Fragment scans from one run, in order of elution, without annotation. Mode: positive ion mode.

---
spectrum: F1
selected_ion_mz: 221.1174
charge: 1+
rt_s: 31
mz_values: [221.116, 203.106, 203.069, 193.121, 179.107, 175.148, 175.112, 175.076, 165.055, 161.133, 161.096, 161.060, 157.101, 151.076, 147.117, 147.081, 143.086, 137.060, 135.080, 133.101, 133.065, 131.086, 121.065, 119.086, 109.065, 107.086, 105.070, 91.054]
intensity_values: [100, 32, 18, 14, 42, 12, 54, 20, 28, 16, 82, 13, 16, 8, 22, 22, 9, 20, 8, 36, 13, 9, 8, 28, 10, 11, 22, 11]

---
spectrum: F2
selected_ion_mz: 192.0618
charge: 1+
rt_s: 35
mz_values: [151.035, 146.030, 128.019, 118.035, 110.009, 105.003, 100.024, 86.993]
intensity_values: [5, 20, 100, 5, 9, 7, 15, 4]

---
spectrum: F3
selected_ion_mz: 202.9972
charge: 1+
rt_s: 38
mz_values: [197.992, 179.981, 162.008, 161.096, 156.997, 147.992, 138.986, 133.981, 129.139, 118.035, 100.024, 82.945, 82.014, 80.948]
intensity_values: [100, 75, 3, 4, 65, 30, 6, 4, 3, 28, 77, 4, 9, 41]

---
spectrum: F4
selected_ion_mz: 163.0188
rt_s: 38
mz_values: [150.968, 149.008, 140.004, 139.994, 139.985, 138.000, 135.081, 133.965, 130.998, 121.985, 107.086, 100.024, 85.963, 80.948]
intensity_values: [4, 100, 20, 38, 8, 5, 5, 5, 9, 41, 7, 5, 6, 8]

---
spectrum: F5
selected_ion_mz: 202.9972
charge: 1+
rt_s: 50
mz_values: [202.997, 197.992, 185.096, 179.981, 175.112, 161.096, 157.101, 156.997, 147.992, 133.982, 125.096, 118.035, 100.024, 97.101, 82.014]
intensity_values: [4, 100, 4, 73, 5, 20, 4, 39, 16, 4, 6, 34, 83, 4, 12]

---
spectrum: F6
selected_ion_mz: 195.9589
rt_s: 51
mz_values: [195.958, 190.953, 181.121, 178.123, 178.084, 178.049, 172.993, 172.977, 172.943, 167.972, 164.070, 154.991, 154.932, 150.091, 150.007, 149.962, 144.982, 143.975, 141.002, 136.076, 131.974, 131.951, 126.972, 125.964, 119.951, 113.964, 90.948, 83.930]
intensity_values: [10, 94, 14, 5, 7, 7, 4, 10, 62, 7, 7, 5, 14, 4, 8, 14, 4, 4, 4, 6, 67, 6, 4, 4, 5, 100, 9, 4]

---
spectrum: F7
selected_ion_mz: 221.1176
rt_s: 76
mz_values: [221.116, 203.106, 197.992, 193.123, 192.950, 179.981, 179.107, 175.148, 175.112, 175.075, 165.091, 165.055, 161.133, 161.096, 161.060, 151.112, 147.117, 147.081, 137.096, 137.060, 135.080, 133.101, 119.086, 107.086, 105.070, 93.070, 91.054, 90.977]
intensity_values: [93, 31, 8, 12, 8, 7, 52, 7, 41, 13, 8, 58, 10, 100, 9, 6, 10, 10, 7, 22, 7, 22, 14, 7, 14, 7, 6, 7]

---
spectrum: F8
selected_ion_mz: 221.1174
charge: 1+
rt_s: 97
mz_values: [221.115, 203.144, 203.106, 193.123, 179.107, 175.112, 175.087, 175.075, 165.092, 165.055, 161.133, 161.096, 161.060, 158.060, 157.101, 147.117, 147.080, 137.060, 133.101, 133.065, 130.065, 123.081, 119.086, 109.101, 107.086, 105.070, 95.086, 91.054]
intensity_values: [97, 6, 33, 13, 55, 38, 40, 7, 6, 59, 9, 100, 10, 17, 10, 10, 9, 21, 19, 7, 9, 7, 14, 6, 7, 9, 6, 7]

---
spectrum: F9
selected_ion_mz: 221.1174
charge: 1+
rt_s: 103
mz_values: [221.115, 203.143, 203.106, 203.071, 193.122, 179.107, 175.112, 175.089, 165.055, 163.076, 161.133, 161.096, 161.060, 158.060, 157.101, 151.075, 147.117, 147.080, 137.060, 133.101, 133.065, 131.086, 121.101, 119.086, 107.086, 105.070, 91.054, 90.977]
intensity_values: [100, 6, 39, 10, 13, 47, 47, 21, 62, 7, 9, 99, 13, 7, 12, 6, 14, 12, 21, 16, 7, 7, 7, 14, 7, 14, 7, 7]

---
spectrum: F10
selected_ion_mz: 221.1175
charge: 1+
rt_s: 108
mz_values: [221.116, 203.143, 203.107, 203.070, 193.122, 179.107, 175.148, 175.112, 175.088, 175.075, 165.091, 165.055, 161.133, 161.096, 161.060, 158.060, 157.102, 151.112, 147.117, 147.081, 137.060, 135.081, 133.101, 133.065, 130.065, 121.101, 119.086, 105.070]
intensity_values: [100, 8, 36, 8, 13, 49, 8, 42, 47, 6, 6, 63, 9, 96, 9, 17, 8, 6, 13, 11, 25, 8, 16, 7, 7, 6, 10, 15]

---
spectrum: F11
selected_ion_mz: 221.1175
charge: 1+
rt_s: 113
mz_values: [221.115, 203.106, 203.070, 193.122, 179.107, 175.111, 175.087, 175.075, 165.055, 163.075, 161.132, 161.096, 161.060, 158.061, 157.102, 151.075, 147.117, 147.081, 137.060, 135.081, 133.101, 131.086, 121.101, 119.086, 109.065, 107.086, 105.070, 90.977]
intensity_values: [100, 37, 7, 13, 54, 42, 22, 7, 58, 7, 11, 95, 10, 7, 9, 6, 11, 12, 19, 6, 19, 7, 7, 14, 7, 7, 10, 10]

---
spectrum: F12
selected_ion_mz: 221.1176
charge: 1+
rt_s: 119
mz_values: [221.116, 203.144, 203.107, 203.070, 193.122, 179.107, 175.148, 175.112, 175.076, 165.055, 161.132, 161.096, 161.059, 157.101, 147.117, 147.081, 137.060, 135.081, 133.101, 133.065, 123.081, 121.065, 119.086, 111.044, 109.065, 105.070, 93.070, 90.977]
intensity_values: [100, 6, 29, 8, 10, 43, 11, 30, 6, 49, 5, 82, 7, 7, 13, 10, 15, 5, 15, 6, 5, 6, 12, 5, 5, 10, 5, 5]

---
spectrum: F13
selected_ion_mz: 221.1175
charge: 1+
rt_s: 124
mz_values: [221.115, 203.105, 203.084, 193.122, 179.107, 175.149, 175.112, 175.075, 165.055, 161.133, 161.096, 161.060, 157.101, 147.117, 147.081, 137.060, 133.101, 133.065, 123.081, 119.086, 109.065, 107.086, 105.070, 95.086, 95.049, 93.070, 91.054, 90.977]
intensity_values: [100, 35, 7, 11, 50, 8, 42, 6, 56, 10, 94, 6, 8, 12, 11, 24, 19, 6, 6, 15, 6, 9, 11, 5, 9, 7, 6, 6]

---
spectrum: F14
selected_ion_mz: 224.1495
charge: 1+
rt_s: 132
mz_values: [210.246, 206.154, 206.119, 206.082, 200.972, 182.985, 182.963, 177.956, 174.994, 165.055, 164.105, 164.070, 159.969, 159.949, 156.983, 155.975, 148.977, 141.959, 137.964, 135.080, 132.959, 131.974, 121.065, 119.050, 113.964, 109.101, 107.086, 90.948]
intensity_values: [3, 5, 7, 7, 30, 4, 5, 27, 7, 11, 3, 5, 100, 4, 13, 34, 4, 64, 5, 4, 4, 40, 4, 3, 96, 6, 4, 5]

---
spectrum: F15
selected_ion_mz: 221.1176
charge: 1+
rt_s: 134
mz_values: [221.115, 203.144, 203.106, 203.070, 193.122, 179.107, 175.149, 175.112, 175.076, 165.055, 161.133, 161.096, 161.060, 157.102, 147.117, 147.080, 143.086, 137.060, 135.081, 133.101, 133.065, 131.086, 119.086, 109.065, 107.086, 105.070, 91.054, 90.977]
intensity_values: [80, 9, 34, 8, 13, 47, 7, 35, 10, 56, 10, 100, 8, 7, 11, 11, 5, 22, 6, 15, 6, 6, 14, 6, 8, 13, 9, 6]

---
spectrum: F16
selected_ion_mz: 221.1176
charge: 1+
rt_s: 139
mz_values: [221.115, 203.106, 203.084, 193.122, 179.107, 175.148, 175.112, 175.076, 165.055, 161.133, 161.096, 161.060, 157.101, 147.117, 147.080, 137.096, 137.060, 133.101, 133.065, 131.086, 123.080, 121.101, 119.085, 109.065, 107.085, 105.070, 93.070, 90.977]
intensity_values: [100, 34, 7, 16, 52, 7, 42, 11, 62, 8, 99, 9, 8, 11, 12, 7, 19, 20, 6, 8, 7, 6, 13, 7, 8, 19, 7, 6]

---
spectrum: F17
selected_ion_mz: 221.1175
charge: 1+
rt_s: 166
mz_values: [221.114, 203.106, 203.070, 193.123, 179.107, 175.148, 175.112, 175.075, 165.090, 165.055, 161.133, 161.096, 161.060, 157.101, 147.117, 147.081, 137.060, 135.081, 133.101, 133.065, 131.086, 119.086, 117.070, 107.086, 105.070, 93.070, 91.054, 83.049]
intensity_values: [96, 31, 8, 9, 62, 7, 39, 7, 6, 69, 8, 100, 11, 10, 13, 11, 23, 6, 19, 7, 6, 16, 7, 6, 17, 6, 6, 6]

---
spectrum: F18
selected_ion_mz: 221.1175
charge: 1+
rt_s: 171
mz_values: [221.115, 203.106, 203.070, 193.122, 179.107, 175.112, 175.076, 165.055, 163.076, 161.132, 161.096, 161.060, 159.117, 157.102, 147.116, 147.081, 137.097, 137.060, 133.101, 133.065, 123.044, 121.065, 119.085, 109.065, 107.086, 105.070, 93.070, 91.054]
intensity_values: [100, 30, 7, 10, 55, 51, 12, 59, 7, 8, 100, 11, 7, 11, 14, 10, 8, 26, 24, 10, 7, 8, 17, 9, 9, 16, 7, 7]

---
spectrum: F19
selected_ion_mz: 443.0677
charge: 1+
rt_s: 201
mz_values: [443.068, 315.155, 259.128, 245.113, 244.106, 230.089, 198.962, 198.100, 186.100, 185.092]
intensity_values: [42, 8, 4, 100, 32, 7, 49, 6, 8, 40]

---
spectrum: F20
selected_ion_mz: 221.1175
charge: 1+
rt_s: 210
mz_values: [221.115, 203.106, 203.070, 193.123, 179.107, 175.112, 175.076, 165.091, 165.055, 163.075, 161.133, 161.096, 161.060, 157.102, 147.117, 147.080, 137.060, 133.101, 133.065, 131.085, 123.080, 119.086, 109.065, 107.085, 105.070, 95.086, 93.070, 91.054]
intensity_values: [95, 42, 12, 14, 52, 48, 10, 7, 63, 7, 7, 100, 12, 8, 13, 14, 18, 24, 9, 10, 7, 16, 7, 10, 11, 7, 7, 9]

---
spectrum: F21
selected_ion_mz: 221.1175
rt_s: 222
mz_values: [221.115, 203.106, 203.071, 193.123, 193.086, 179.107, 175.148, 175.112, 175.076, 165.091, 165.055, 161.133, 161.096, 161.060, 157.101, 151.076, 147.117, 147.081, 137.060, 135.117, 133.101, 133.065, 131.086, 119.086, 109.101, 109.065, 105.070, 90.977]
intensity_values: [91, 38, 10, 14, 8, 63, 8, 45, 13, 11, 58, 9, 100, 12, 12, 8, 16, 13, 20, 13, 23, 8, 9, 17, 7, 9, 15, 8]

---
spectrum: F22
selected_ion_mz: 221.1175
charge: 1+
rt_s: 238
mz_values: [221.116, 203.142, 203.106, 193.122, 179.107, 177.103, 176.107, 175.112, 175.076, 165.055, 161.133, 161.096, 161.060, 159.118, 157.102, 147.117, 147.081, 137.060, 135.080, 133.101, 133.065, 131.086, 123.081, 119.086, 107.086, 105.070, 95.049, 90.977]
intensity_values: [100, 7, 29, 11, 51, 8, 7, 44, 9, 56, 8, 100, 10, 7, 11, 13, 11, 20, 10, 20, 10, 7, 7, 19, 7, 15, 7, 9]

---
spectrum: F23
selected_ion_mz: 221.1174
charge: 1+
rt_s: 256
mz_values: [221.116, 203.106, 203.070, 193.122, 179.107, 175.112, 175.076, 174.985, 165.055, 161.132, 161.096, 161.060, 157.101, 147.117, 147.081, 137.060, 133.101, 133.065, 131.085, 121.101, 119.086, 109.065, 107.086, 105.070, 95.049, 91.054, 90.977, 83.049]
intensity_values: [100, 43, 13, 8, 55, 48, 11, 8, 68, 14, 100, 14, 9, 19, 17, 23, 19, 10, 9, 8, 20, 7, 12, 15, 7, 7, 8, 10]

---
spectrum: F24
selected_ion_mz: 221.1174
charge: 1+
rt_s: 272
mz_values: [221.115, 203.106, 203.071, 193.122, 179.107, 176.107, 175.112, 175.075, 165.055, 163.075, 161.132, 161.096, 161.060, 157.101, 147.117, 147.080, 137.096, 137.060, 135.081, 133.101, 131.086, 121.065, 119.085, 107.086, 105.070, 97.065, 91.054, 90.977]
intensity_values: [87, 37, 13, 20, 53, 7, 50, 10, 49, 8, 11, 100, 11, 10, 16, 14, 7, 22, 7, 21, 8, 7, 16, 9, 14, 7, 9, 9]

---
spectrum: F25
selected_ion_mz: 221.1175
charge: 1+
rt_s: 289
mz_values: [221.116, 203.106, 203.069, 193.123, 179.106, 175.112, 175.075, 165.091, 165.055, 161.133, 161.096, 161.060, 159.080, 157.102, 147.117, 147.081, 137.060, 133.101, 133.065, 131.086, 121.065, 119.085, 109.065, 107.086, 105.070, 95.085, 91.054, 90.977]
intensity_values: [89, 40, 8, 13, 57, 42, 7, 6, 56, 11, 100, 10, 7, 9, 18, 13, 19, 23, 6, 7, 6, 16, 10, 8, 18, 7, 7, 9]

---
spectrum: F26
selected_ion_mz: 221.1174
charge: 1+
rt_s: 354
mz_values: [221.116, 203.143, 203.106, 203.070, 179.107, 175.148, 175.112, 175.076, 175.028, 165.055, 161.133, 161.096, 161.060, 159.117, 157.102, 147.117, 147.081, 143.086, 137.060, 133.102, 133.065, 131.086, 123.080, 119.086, 107.086, 105.070, 95.086, 90.977]
intensity_values: [98, 8, 33, 15, 56, 8, 42, 13, 7, 49, 8, 100, 10, 9, 12, 16, 12, 7, 21, 26, 9, 10, 8, 20, 7, 17, 7, 15]

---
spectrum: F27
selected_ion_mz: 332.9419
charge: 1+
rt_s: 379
mz_values: [332.943, 301.900, 289.900, 222.982, 220.984]
intensity_values: [7, 100, 4, 14, 11]

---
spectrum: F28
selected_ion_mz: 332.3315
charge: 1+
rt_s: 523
mz_values: [240.269, 192.152, 184.206, 156.175, 136.112, 119.086, 91.054, 85.101]
intensity_values: [26, 6, 5, 7, 66, 4, 100, 5]

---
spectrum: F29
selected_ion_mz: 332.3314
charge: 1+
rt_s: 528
mz_values: [240.269, 184.207, 156.175, 136.112, 119.086, 91.054, 85.102]
intensity_values: [28, 4, 5, 67, 4, 100, 5]

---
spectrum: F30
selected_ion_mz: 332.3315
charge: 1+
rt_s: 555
mz_values: [332.335, 240.269, 184.206, 156.175, 136.112, 119.086, 91.054, 85.101]
intensity_values: [100, 17, 3, 4, 31, 8, 52, 2]

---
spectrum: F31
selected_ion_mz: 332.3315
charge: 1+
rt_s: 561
mz_values: [240.269, 212.238, 192.151, 186.222, 184.206, 158.191, 156.175, 136.112, 119.086, 91.054, 85.101]
intensity_values: [37, 4, 4, 11, 15, 6, 25, 54, 37, 100, 4]

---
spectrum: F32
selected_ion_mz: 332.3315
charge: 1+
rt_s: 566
mz_values: [332.335, 240.269, 220.183, 212.237, 192.151, 186.222, 184.206, 158.191, 156.175, 136.112, 119.086, 91.054, 85.101]
intensity_values: [100, 30, 5, 4, 7, 20, 36, 18, 47, 40, 37, 81, 5]

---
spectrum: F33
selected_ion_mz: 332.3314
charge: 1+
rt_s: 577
mz_values: [332.336, 240.269, 220.183, 192.151, 186.222, 184.206, 158.191, 156.175, 136.112, 119.086, 91.054]
intensity_values: [100, 27, 3, 2, 7, 22, 8, 19, 11, 11, 53]

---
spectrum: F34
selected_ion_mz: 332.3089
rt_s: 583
mz_values: [240.269, 184.206, 136.112, 91.054]
intensity_values: [60, 3, 3, 100]

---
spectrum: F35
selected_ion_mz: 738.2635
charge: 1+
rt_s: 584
mz_values: [738.264, 610.351, 576.390, 574.374, 440.265, 400.233, 190.107, 132.102, 104.107, 93.070, 91.054, 79.054]
intensity_values: [45, 4, 30, 100, 4, 6, 4, 3, 4, 5, 7, 5]

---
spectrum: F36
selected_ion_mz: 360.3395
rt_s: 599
mz_values: [324.363, 268.300, 91.054]
intensity_values: [28, 63, 100]

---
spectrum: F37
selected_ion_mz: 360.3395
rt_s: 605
mz_values: [324.363, 268.300, 91.054]
intensity_values: [13, 61, 100]

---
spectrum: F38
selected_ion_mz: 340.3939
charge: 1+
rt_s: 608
mz_values: [340.395, 200.201, 186.221, 155.143, 95.086]
intensity_values: [100, 11, 1, 1, 1]

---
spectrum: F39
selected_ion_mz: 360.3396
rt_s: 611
mz_values: [324.363, 268.300, 91.054]
intensity_values: [7, 63, 100]

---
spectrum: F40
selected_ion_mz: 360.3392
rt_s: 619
mz_values: [268.300, 91.054]
intensity_values: [60, 100]

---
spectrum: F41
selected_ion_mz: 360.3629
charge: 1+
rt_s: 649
mz_values: [360.365, 268.300, 240.269, 186.222, 184.206, 119.086, 91.054]
intensity_values: [100, 26, 2, 1, 3, 6, 42]

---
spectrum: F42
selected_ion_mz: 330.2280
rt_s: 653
mz_values: [307.212, 262.129, 239.113, 223.118, 221.102, 194.030, 171.014, 155.019, 153.003, 103.039]
intensity_values: [25, 3, 36, 10, 6, 7, 100, 19, 10, 7]

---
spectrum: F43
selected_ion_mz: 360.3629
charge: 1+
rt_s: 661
mz_values: [360.365, 268.300, 184.206, 119.086, 103.039, 91.054]
intensity_values: [100, 25, 4, 9, 4, 42]

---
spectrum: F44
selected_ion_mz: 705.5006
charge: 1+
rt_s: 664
mz_values: [705.496, 579.360, 453.219, 327.078, 100.112, 85.101]
intensity_values: [100, 61, 51, 91, 3, 21]

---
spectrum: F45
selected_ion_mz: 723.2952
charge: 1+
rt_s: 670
mz_values: [723.296, 706.505, 643.370, 641.372, 627.355, 607.393, 605.394, 591.377, 580.364, 579.357, 573.366, 569.419, 454.223, 453.219, 328.082, 327.078, 150.958, 95.086, 85.101]
intensity_values: [26, 100, 41, 52, 4, 12, 45, 3, 29, 7, 4, 6, 20, 11, 17, 28, 3, 3, 11]

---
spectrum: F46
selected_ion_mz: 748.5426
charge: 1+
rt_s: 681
mz_values: [705.501, 579.360, 453.218, 327.078, 104.107, 85.101]
intensity_values: [100, 41, 31, 49, 4, 11]

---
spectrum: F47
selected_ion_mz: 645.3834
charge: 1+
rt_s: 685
mz_values: [645.385, 609.410, 607.409, 571.429, 351.432, 284.089, 104.107]
intensity_values: [100, 15, 14, 3, 2, 2, 3]

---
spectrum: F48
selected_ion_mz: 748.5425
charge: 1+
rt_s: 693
mz_values: [705.501, 579.360, 453.219, 327.078, 104.107, 85.101]
intensity_values: [100, 36, 33, 54, 3, 10]

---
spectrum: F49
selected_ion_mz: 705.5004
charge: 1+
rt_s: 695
mz_values: [705.496, 579.360, 453.219, 327.078, 85.101]
intensity_values: [95, 60, 52, 100, 21]

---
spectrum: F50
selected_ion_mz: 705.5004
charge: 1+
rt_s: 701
mz_values: [705.496, 579.360, 453.219, 327.078, 85.101]
intensity_values: [96, 56, 51, 100, 20]

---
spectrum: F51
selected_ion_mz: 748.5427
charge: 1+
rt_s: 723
mz_values: [705.501, 579.360, 453.219, 327.078, 85.101]
intensity_values: [100, 37, 33, 56, 9]

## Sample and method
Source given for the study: environmental samples
Instrument: Q Exactive
Material: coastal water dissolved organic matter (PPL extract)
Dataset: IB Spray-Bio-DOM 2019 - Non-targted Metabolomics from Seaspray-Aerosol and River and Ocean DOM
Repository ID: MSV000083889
